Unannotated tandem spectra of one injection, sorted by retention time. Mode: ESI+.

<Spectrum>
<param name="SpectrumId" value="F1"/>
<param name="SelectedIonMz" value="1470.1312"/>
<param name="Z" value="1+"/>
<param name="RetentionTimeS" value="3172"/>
<Mz>735.6578 734.6726 736.6010 749.6733 748.6262 750.6525 918.6654 1411.2013 919.8230 917.7106 737.2054</Mz>
<rel>10000 6064 5312 1482 882 726 625 595 403 248 227</rel>
</Spectrum>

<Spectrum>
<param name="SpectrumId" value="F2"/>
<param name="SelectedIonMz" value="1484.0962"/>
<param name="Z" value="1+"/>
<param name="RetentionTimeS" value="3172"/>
<Mz>768.7171 718.6533 750.7263 734.7285 748.6259 1425.4160 747.7346 749.8507 717.7587 780.8914 766.8033 764.6099 736.8658 840.7987</Mz>
<rel>10000 9360 5474 5107 3794 3752 2839 2776 2002 1830 1737 1722 1570 1495</rel>
</Spectrum>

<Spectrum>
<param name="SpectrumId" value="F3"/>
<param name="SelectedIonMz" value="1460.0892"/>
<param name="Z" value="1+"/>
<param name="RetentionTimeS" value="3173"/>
<Mz>692.6891 768.7399 734.4976 718.1666 757.6636 726.6222 744.7437 839.6925 732.6915 909.7469 722.8625 756.5712 748.6854 859.8218</Mz>
<rel>10000 7388 5073 3711 3538 3362 3037 2310 2308 2052 1838 1836 1686 1575</rel>
</Spectrum>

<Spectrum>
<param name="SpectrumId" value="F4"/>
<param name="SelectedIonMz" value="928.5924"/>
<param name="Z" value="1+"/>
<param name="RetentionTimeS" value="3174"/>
<Mz>910.6312 478.4218 352.9216 869.5571 467.5541 586.7747 264.3269 584.7555 672.4861 554.4871 712.7816 619.5132 648.5181 681.5082</Mz>
<rel>10000 8188 7529 6357 4868 4670 3560 3479 3469 3462 3306 3252 3201 3140</rel>
</Spectrum>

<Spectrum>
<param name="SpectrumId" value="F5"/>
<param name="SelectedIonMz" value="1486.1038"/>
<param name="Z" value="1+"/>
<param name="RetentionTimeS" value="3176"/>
<Mz>768.7444 718.7686 750.5767 1119.5341 751.8575 782.8665 736.6619 770.6945 766.6918 1121.0286 734.7601 719.7139 720.7244 735.6648</Mz>
<rel>10000 6528 4878 3875 3777 3293 3196 2710 2488 2347 2028 1923 1899 1766</rel>
</Spectrum>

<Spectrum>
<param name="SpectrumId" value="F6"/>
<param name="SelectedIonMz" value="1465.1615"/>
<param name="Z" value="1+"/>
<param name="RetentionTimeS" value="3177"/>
<Mz>917.7081 734.6490 731.7310 748.6731 745.7604 713.7170 735.6223</Mz>
<rel>10000 7158 5557 765 308 237 208</rel>
</Spectrum>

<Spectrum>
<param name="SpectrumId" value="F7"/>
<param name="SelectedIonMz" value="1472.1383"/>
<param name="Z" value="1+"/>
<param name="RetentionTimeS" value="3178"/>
<Mz>184.0722 185.0759 186.0766 124.9992 98.9837</Mz>
<rel>10000 2114 1107 959 360</rel>
</Spectrum>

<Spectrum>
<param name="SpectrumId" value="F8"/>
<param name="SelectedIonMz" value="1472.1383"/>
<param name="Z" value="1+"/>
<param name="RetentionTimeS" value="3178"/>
<Mz>736.6841 737.6692 735.6884 738.6879 734.6603 750.6677 749.7126 751.6902 919.7556 1413.3094 920.7812 748.6996 918.7673 752.6625</Mz>
<rel>10000 7495 7178 2617 2467 1427 1119 1023 779 632 608 394 360 318</rel>
</Spectrum>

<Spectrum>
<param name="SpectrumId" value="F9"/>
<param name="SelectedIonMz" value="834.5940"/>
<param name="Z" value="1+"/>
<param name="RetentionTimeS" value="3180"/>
<Mz>184.0084 774.6042 775.6047 773.6372 650.5769 649.6036 816.6595 560.3883 267.9198 479.4093 506.3924 651.6815 577.3933 550.4048</Mz>
<rel>10000 3589 1270 850 580 506 457 386 304 283 261 223 219 212</rel>
</Spectrum>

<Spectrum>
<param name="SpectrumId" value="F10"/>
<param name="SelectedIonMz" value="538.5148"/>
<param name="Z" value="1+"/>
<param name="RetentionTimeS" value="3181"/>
<Mz>520.5765 521.1958 505.1452 522.2440 281.0616 283.0509 184.0720</Mz>
<rel>10000 5752 1996 631 492 405 309</rel>
</Spectrum>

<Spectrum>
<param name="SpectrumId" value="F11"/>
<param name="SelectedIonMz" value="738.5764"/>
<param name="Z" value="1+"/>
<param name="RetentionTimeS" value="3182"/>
<Mz>184.0723 186.0767 185.0760 187.0800 124.9992 127.0035</Mz>
<rel>10000 4900 4470 1118 764 304</rel>
</Spectrum>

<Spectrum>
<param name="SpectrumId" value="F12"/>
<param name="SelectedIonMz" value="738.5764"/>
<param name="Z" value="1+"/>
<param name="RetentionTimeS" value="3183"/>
<Mz>184.0079 185.9764 184.9566 679.4900 187.0249 188.0987 695.5632</Mz>
<rel>10000 6050 5239 2085 1378 291 271</rel>
</Spectrum>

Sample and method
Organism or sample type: Mus musculus
Mass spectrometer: LTQ Orbitrap Velos Pro
Material: lung
Method: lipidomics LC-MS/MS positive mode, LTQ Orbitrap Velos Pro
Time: 1 days
Data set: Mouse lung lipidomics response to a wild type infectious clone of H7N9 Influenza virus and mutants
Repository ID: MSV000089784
